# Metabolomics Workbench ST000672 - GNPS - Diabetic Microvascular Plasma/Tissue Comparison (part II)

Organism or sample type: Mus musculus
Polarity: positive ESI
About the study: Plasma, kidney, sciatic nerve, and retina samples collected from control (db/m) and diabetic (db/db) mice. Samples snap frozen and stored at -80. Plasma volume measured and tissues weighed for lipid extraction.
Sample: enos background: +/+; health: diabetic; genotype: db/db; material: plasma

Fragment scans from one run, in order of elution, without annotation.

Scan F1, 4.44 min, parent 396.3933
59.0629; 1000 / 88.1111; 34 / 95.0947; 26 / 109.0990; 24 / 282.2778; 25 / 303.3091; 36 / 338.3427; 363 / 351.3487; 41 / 379.2972; 28 / 379.3722; 23 / 396.3942; 865

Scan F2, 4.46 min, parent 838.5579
184.0723; 238 / 655.4857; 12 / 670.4399; 9 / 740.4666; 15 / 752.4666; 7 / 752.4914; 7 / 779.4872; 30 / 779.5215; 10 / 792.4942; 30 / 802.5222; 20 / 802.5549; 9 / 804.5146; 15 / 804.5551; 133 / 820.5475; 298 / 820.5980; 30 / 835.8765; 13 / 835.9123; 8 / 838.5521; 1000

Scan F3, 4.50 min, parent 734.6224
155.0319; 21 / 173.0430; 39 / 285.1663; 103 / 397.2928; 1000 / 415.3077; 23 / 734.6290; 487

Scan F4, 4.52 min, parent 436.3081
98.9819; 10 / 149.0240; 133 / 167.0350; 18 / 261.1476; 14 / 279.1538; 27 / 312.9534; 27 / 359.0086; 12 / 372.2563; 11 / 372.9905; 17 / 374.2758; 62 / 376.2884; 430 / 391.2842; 128 / 394.3017; 17 / 419.3108; 18 / 419.3979; 9 / 436.3116; 1000

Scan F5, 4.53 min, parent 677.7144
303.3044; 30 / 304.3083; 54 / 305.3126; 31 / 321.3144; 54 / 322.3210; 125 / 323.3218; 62 / 338.3423; 555 / 339.3454; 1000 / 340.3484; 555

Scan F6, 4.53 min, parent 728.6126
113.1318; 24 / 149.0233; 284 / 167.0327; 82 / 261.1456; 46 / 279.1603; 111 / 391.2844; 1000 / 728.6166; 53

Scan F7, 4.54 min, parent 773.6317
184.0740; 465 / 185.0773; 78 / 376.2856; 79 / 391.2870; 38 / 436.3098; 1000 / 773.6390; 579

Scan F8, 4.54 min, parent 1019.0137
343.3457; 37 / 344.3508; 1000 / 681.6854; 808 / 1019.0250; 184

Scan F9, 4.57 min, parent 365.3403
84.0837; 27 / 123.1198; 33 / 137.0344; 35 / 137.0980; 31 / 137.1336; 31 / 141.0892; 30 / 151.1141; 29 / 156.9653; 31 / 180.0715; 27 / 236.1579; 33 / 282.1480; 55 / 291.2737; 34 / 295.2643; 29 / 306.2131; 26 / 321.2399; 42 / 347.2626; 43 / 347.3313; 50 / 365.3417; 1000

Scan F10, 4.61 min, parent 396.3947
59.0625; 838 / 84.0875; 35 / 88.1130; 52 / 111.1194; 41 / 165.1678; 19 / 172.0363; 20 / 197.1350; 21 / 229.9709; 23 / 284.1626; 26 / 295.1783; 20 / 338.3347; 42 / 343.2667; 21 / 351.3317; 28 / 361.3340; 29 / 361.3648; 22 / 379.3138; 22 / 379.3628; 74 / 396.3927; 1000

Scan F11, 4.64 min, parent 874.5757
184.0729; 145 / 313.2766; 20 / 597.4852; 385 / 633.4445; 10 / 674.4330; 12 / 688.4554; 9 / 714.4655; 176 / 728.4828; 47 / 739.4753; 16 / 740.4993; 9 / 756.4901; 9 / 758.5087; 8 / 856.5732; 16 / 857.5132; 58 / 874.5764; 1000

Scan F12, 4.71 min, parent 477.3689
59.0633; 303 / 88.1108; 13 / 477.3653; 1000

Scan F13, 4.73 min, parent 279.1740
54.9879; 36 / 77.0420; 22 / 88.1139; 98 / 98.9762; 1000 / 121.0307; 30 / 149.0232; 478 / 154.0927; 22 / 157.0538; 31 / 158.0184; 25 / 158.9967; 447 / 159.0331; 558 / 173.0534; 31 / 177.0441; 49 / 201.0470; 357 / 205.0861; 25 / 219.0212; 42 / 219.0549; 226 / 219.0929; 118

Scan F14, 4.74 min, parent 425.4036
59.0614; 164 / 88.1143; 508 / 102.1359; 134 / 151.1439; 217 / 172.9827; 174 / 197.1771; 186 / 240.1464; 205 / 245.1447; 138 / 245.1641; 207 / 253.1670; 281 / 257.1157; 212 / 326.2899; 159 / 338.1903; 568 / 365.2566; 589 / 369.2464; 678 / 383.2408; 173 / 407.3787; 89 / 425.4047; 1000

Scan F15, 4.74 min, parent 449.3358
59.0626; 500 / 350.3378; 46 / 449.3367; 1000

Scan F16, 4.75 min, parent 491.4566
55.0561; 12 / 83.0870; 55 / 83.0997; 13 / 84.0897; 15 / 100.1121; 468 / 100.1342; 23 / 101.1135; 227 / 123.1195; 41 / 149.0218; 14 / 352.3215; 22 / 390.3651; 27 / 391.2900; 55 / 392.2893; 21 / 408.2409; 19 / 418.3701; 196 / 431.3972; 43 / 489.8575; 15 / 491.4552; 1000

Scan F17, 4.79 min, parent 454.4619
88.1144; 111 / 301.1308; 26 / 301.1463; 59 / 413.2676; 1000 / 419.3692; 31 / 437.4307; 503 / 454.4593; 268

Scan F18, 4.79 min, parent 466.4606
74.0931; 36 / 84.0846; 39 / 88.1183; 158 / 100.1143; 725 / 365.2723; 161 / 425.3449; 911 / 466.4577; 1000

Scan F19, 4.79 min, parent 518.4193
83.0872; 72 / 88.1134; 37 / 100.1137; 204 / 102.1296; 16 / 124.9989; 18 / 147.1240; 19 / 369.3512; 572 / 445.3852; 67 / 518.4255; 1000

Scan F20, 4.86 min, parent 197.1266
69.9669; 68 / 71.9434; 138 / 113.0325; 173 / 113.0414; 347 / 113.9568; 130 / 152.9194; 302 / 155.0769; 1000 / 155.0949; 304 / 155.9820; 712

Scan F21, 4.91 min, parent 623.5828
59.0628; 144 / 59.0816; 32 / 88.1145; 31 / 184.0842; 27 / 210.1805; 14 / 286.2489; 194 / 313.2689; 18 / 337.2776; 15 / 414.2709; 20 / 446.3902; 42 / 506.4114; 22 / 540.2810; 46 / 547.5193; 174 / 563.3659; 59 / 587.5597; 24 / 605.4708; 49 / 606.4290; 37 / 623.5842; 1000

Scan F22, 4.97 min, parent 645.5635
59.0636; 119 / 88.1142; 350 / 89.0617; 48 / 177.1081; 114 / 389.2346; 92 / 413.2591; 142 / 428.3036; 523 / 459.2599; 200 / 459.2826; 450 / 460.2829; 1000 / 558.4540; 165 / 583.3235; 56 / 628.4775; 467

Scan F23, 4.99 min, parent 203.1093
82.9993; 1000 / 101.0079; 469 / 101.9492; 85 / 101.9613; 57 / 102.0925; 236 / 143.0220; 201 / 143.0553; 492 / 143.0684; 101 / 161.0937; 71 / 203.1131; 413

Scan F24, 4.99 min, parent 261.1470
98.9760; 1000 / 99.9787; 320 / 139.9999; 305 / 141.0059; 176 / 141.0382; 144 / 157.0127; 59 / 158.9950; 295 / 159.0292; 325 / 159.0615; 133 / 159.9082; 74 / 159.9957; 328 / 160.0341; 168 / 174.1149; 46 / 200.0192; 50 / 200.0622; 83 / 201.0606; 216 / 201.0786; 50 / 201.0996; 83

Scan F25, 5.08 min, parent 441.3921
57.0757; 245 / 83.0496; 74 / 88.1199; 380 / 101.0603; 448 / 383.3185; 476 / 406.3896; 163 / 423.3657; 1000 / 424.4196; 501

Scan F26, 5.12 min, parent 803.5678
184.0737; 166 / 301.1431; 30 / 413.2685; 712 / 713.4947; 46 / 784.5856; 15 / 785.5856; 743 / 803.5609; 1000

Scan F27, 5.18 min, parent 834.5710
184.0736; 15 / 223.1446; 10 / 227.1814; 10 / 239.2373; 8 / 293.2279; 24 / 311.2374; 54 / 313.2734; 375 / 385.2732; 57 / 489.3060; 40 / 561.3054; 32 / 623.5020; 39 / 641.5143; 114 / 649.5176; 30 / 799.5446; 8 / 817.5565; 11 / 834.5732; 1000

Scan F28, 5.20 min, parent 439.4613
59.0633; 44 / 88.1130; 912 / 97.1032; 56 / 211.1450; 83 / 239.1497; 44 / 319.1942; 34 / 352.3435; 107 / 352.3696; 520 / 379.2891; 688 / 379.3644; 37 / 439.4590; 1000

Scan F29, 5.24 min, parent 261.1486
96.0896; 143 / 98.9759; 1000 / 99.9780; 481 / 140.0017; 495 / 140.0097; 215 / 141.0026; 432 / 141.0387; 173 / 158.9951; 344 / 159.0008; 92 / 159.0263; 69 / 159.9998; 276 / 160.0356; 578 / 201.0602; 490

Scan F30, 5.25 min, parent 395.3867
69.0724; 86 / 85.0416; 76 / 95.0864; 40 / 100.1141; 83 / 125.1297; 46 / 127.0872; 47 / 149.0259; 76 / 150.0252; 76 / 151.0287; 152 / 195.2097; 29 / 274.9364; 137 / 296.2889; 107 / 312.1494; 109 / 350.3478; 309 / 377.3457; 120 / 377.3717; 160 / 395.3873; 1000

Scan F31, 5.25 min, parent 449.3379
59.0630; 466 / 333.1679; 19 / 431.2818; 11 / 449.3372; 1000

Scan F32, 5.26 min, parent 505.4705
59.0627; 24 / 114.0912; 18 / 123.1132; 37 / 149.0225; 5 / 210.1560; 12 / 427.3456; 17 / 432.3771; 146 / 432.3995; 59 / 445.3543; 9 / 488.4717; 36 / 505.4691; 1000

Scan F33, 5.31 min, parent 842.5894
184.0719; 235 / 714.4667; 8 / 723.5339; 9 / 754.4945; 33 / 783.4559; 31 / 784.5822; 25 / 806.5706; 30 / 808.5865; 208 / 824.5792; 324 / 842.5876; 1000

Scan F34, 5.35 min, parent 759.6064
184.0730; 1000 / 185.0767; 133 / 576.5182; 51 / 618.5234; 27 / 701.5594; 938 / 757.1458; 31

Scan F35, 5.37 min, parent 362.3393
88.1122; 67 / 158.9663; 11 / 237.1676; 14 / 240.9793; 118 / 241.0053; 28 / 241.9846; 14 / 260.9613; 43 / 279.2184; 45 / 362.3393; 1000

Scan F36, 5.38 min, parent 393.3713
57.0742; 57 / 71.0861; 51 / 72.0902; 38 / 113.1324; 38 / 121.0300; 40 / 123.0389; 28 / 149.0225; 1000 / 150.0259; 904 / 151.0272; 519 / 167.0322; 84 / 168.0363; 143 / 169.0390; 59 / 280.1624; 60 / 281.1639; 80 / 376.2603; 83 / 393.3734; 193

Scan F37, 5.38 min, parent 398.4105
59.0629; 521 / 88.1159; 157 / 137.1290; 104 / 155.0306; 139 / 173.0425; 220 / 224.1076; 133 / 226.1979; 67 / 227.2010; 67 / 251.2369; 71 / 340.3554; 713 / 345.3445; 83 / 353.3549; 126 / 355.2105; 42 / 355.2201; 210 / 363.3298; 85 / 370.2470; 171 / 381.2492; 43 / 381.3716; 1000

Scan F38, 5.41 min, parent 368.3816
84.0817; 195 / 88.1148; 333 / 89.1162; 134 / 100.0750; 35 / 100.1158; 160 / 101.0623; 71 / 102.1300; 377 / 131.0870; 41 / 135.1204; 124 / 281.0973; 238 / 281.1576; 178 / 297.1469; 367 / 310.2233; 250 / 333.3295; 518 / 351.2523; 133 / 351.3522; 499 / 353.2129; 1000 / 353.2273; 200

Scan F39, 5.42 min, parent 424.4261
59.0630; 629 / 88.1106; 119 / 89.0620; 85 / 133.0862; 246 / 166.0955; 85 / 239.1537; 462 / 239.1694; 101 / 297.1484; 240 / 325.2974; 89 / 353.2159; 216 / 364.2689; 125 / 368.2365; 1000 / 389.3816; 129 / 407.3320; 534 / 407.3627; 66 / 407.3777; 248 / 407.3975; 546 / 424.4305; 502

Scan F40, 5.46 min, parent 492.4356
60.0858; 48 / 100.1145; 44 / 101.1128; 22 / 102.1283; 1000 / 141.1660; 24 / 165.0947; 36 / 251.0521; 35 / 307.1133; 46 / 363.1756; 140 / 411.0886; 32 / 419.2293; 74 / 429.3770; 57 / 447.3506; 78 / 475.3014; 148

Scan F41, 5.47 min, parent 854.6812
113.1335; 28 / 149.0235; 77 / 167.0289; 48 / 184.0722; 145 / 391.2846; 443 / 429.3748; 193 / 447.3400; 98 / 447.3603; 28 / 550.3406; 25 / 577.5173; 1000 / 671.5378; 47 / 707.4226; 35 / 766.4686; 59 / 766.4955; 80 / 794.5182; 23 / 827.5370; 23 / 837.5472; 149 / 854.6909; 58

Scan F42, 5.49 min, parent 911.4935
299.0085; 8 / 519.4952; 10 / 520.4867; 26 / 521.4989; 17 / 547.2458; 8 / 643.4730; 92 / 651.5153; 11 / 651.5388; 47 / 767.4633; 106 / 826.5366; 321 / 851.4495; 10 / 880.4940; 16 / 881.4989; 16 / 908.6223; 13 / 911.5056; 1000

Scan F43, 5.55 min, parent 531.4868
59.0752; 7 / 121.0973; 10 / 123.1256; 15 / 392.3478; 18 / 432.3551; 47 / 449.3663; 29 / 458.3815; 20 / 458.3990; 117 / 458.4182; 15 / 467.3463; 49 / 499.3766; 31 / 531.4855; 1000

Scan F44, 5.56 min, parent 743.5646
184.0726; 23 / 392.2615; 6 / 413.2693; 6 / 558.7250; 14 / 559.4792; 6 / 560.5029; 124 / 683.4897; 7 / 684.4938; 193 / 743.5634; 1000

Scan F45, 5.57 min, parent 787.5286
184.0733; 266 / 185.0738; 44 / 384.2905; 14 / 397.2860; 34 / 444.2222; 23 / 503.2872; 52 / 604.4963; 17 / 638.4286; 25 / 646.5164; 269 / 668.4248; 20 / 711.5560; 17 / 729.5786; 17 / 769.5215; 15 / 787.5297; 1000

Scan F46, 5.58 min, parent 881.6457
184.0691; 8 / 286.9911; 16 / 490.3937; 13 / 491.3839; 15 / 603.2671; 14 / 603.5327; 70 / 604.5369; 383 / 698.5808; 98 / 762.4371; 11 / 780.5602; 28 / 796.5634; 16 / 805.5367; 11 / 821.5137; 16 / 822.5706; 240 / 823.5518; 20 / 864.5732; 79 / 881.6439; 1000

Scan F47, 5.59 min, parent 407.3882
69.0717; 51 / 84.0805; 42 / 88.1092; 57 / 95.0849; 75 / 109.1040; 32 / 151.0278; 56 / 151.1475; 19 / 165.1612; 20 / 166.0939; 39 / 208.0324; 22 / 211.1700; 44 / 221.1150; 46 / 264.1366; 124 / 281.2514; 128 / 324.1868; 110 / 386.7647; 45 / 390.3531; 30 / 407.3886; 1000

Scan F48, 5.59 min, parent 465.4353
59.0585; 46 / 59.0665; 61 / 74.0993; 889 / 75.1025; 155 / 88.1132; 224 / 95.0849; 78 / 100.1175; 120 / 141.1622; 189 / 301.0363; 207 / 385.2917; 235 / 405.2271; 80 / 405.3223; 321 / 430.3827; 638 / 447.4166; 337 / 448.3530; 590 / 448.3892; 1000

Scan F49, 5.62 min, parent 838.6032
184.0721; 132 / 780.5505; 1000

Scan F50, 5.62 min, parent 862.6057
184.0724; 115 / 777.5219; 21 / 803.4641; 23 / 804.5517; 1000 / 862.6020; 227

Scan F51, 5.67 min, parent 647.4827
139.0730; 20 / 267.1170; 21 / 317.2087; 31 / 391.2813; 34 / 407.2800; 17 / 478.3622; 47 / 559.3991; 488 / 629.4548; 38 / 629.4819; 175 / 629.5195; 22 / 630.4725; 54 / 647.4853; 1000

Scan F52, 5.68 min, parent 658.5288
88.1108; 40 / 100.1101; 17 / 285.2424; 29 / 369.3468; 50 / 413.2860; 266 / 446.3578; 36 / 495.4401; 720 / 509.4560; 39 / 559.4202; 102 / 593.3777; 157 / 641.4601; 87 / 641.4976; 22 / 658.5271; 1000

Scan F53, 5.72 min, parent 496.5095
69.0730; 34 / 88.1137; 34 / 100.1120; 39 / 104.1075; 105 / 111.1138; 35 / 125.0011; 37 / 184.0723; 403 / 313.2718; 29 / 414.2632; 73 / 414.2914; 56 / 419.2553; 45 / 461.4347; 53 / 461.4747; 36 / 478.3266; 145 / 478.4655; 103 / 479.4807; 1000 / 479.5222; 73 / 496.5095; 321

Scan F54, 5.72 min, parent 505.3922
69.0744; 48 / 151.0807; 41 / 165.0986; 21 / 167.0686; 129 / 177.0933; 22 / 179.0732; 33 / 209.0770; 225 / 427.3367; 34 / 427.3732; 138 / 445.3673; 193 / 457.3754; 143 / 487.3860; 55 / 505.3921; 1000

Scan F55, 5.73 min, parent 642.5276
243.2067; 55 / 243.2232; 73 / 261.2290; 142 / 313.2686; 260 / 335.2628; 172 / 341.3012; 87 / 351.2615; 132 / 369.3638; 90 / 467.3693; 465 / 501.4619; 105 / 507.4016; 393 / 507.4332; 119 / 523.4170; 108 / 573.4833; 84 / 591.4957; 314 / 607.4984; 87 / 627.5378; 88 / 642.5339; 1000

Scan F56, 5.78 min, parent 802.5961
184.0718; 612 / 524.3711; 44 / 597.4859; 45 / 619.4659; 1000 / 743.4570; 942 / 784.5845; 71

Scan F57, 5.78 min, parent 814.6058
184.0721; 166 / 756.5510; 1000

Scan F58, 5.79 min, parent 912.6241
184.0737; 74 / 781.5554; 21 / 853.5551; 22 / 854.5655; 1000 / 912.6192; 292

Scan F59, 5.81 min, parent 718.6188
125.0002; 24 / 184.0734; 1000 / 185.0764; 148 / 264.2681; 27 / 282.2793; 26 / 300.2897; 32 / 520.5075; 37 / 538.5187; 296 / 556.5294; 635 / 700.5829; 225

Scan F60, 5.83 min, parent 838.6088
184.0730; 126 / 780.5532; 1000 / 838.6050; 226
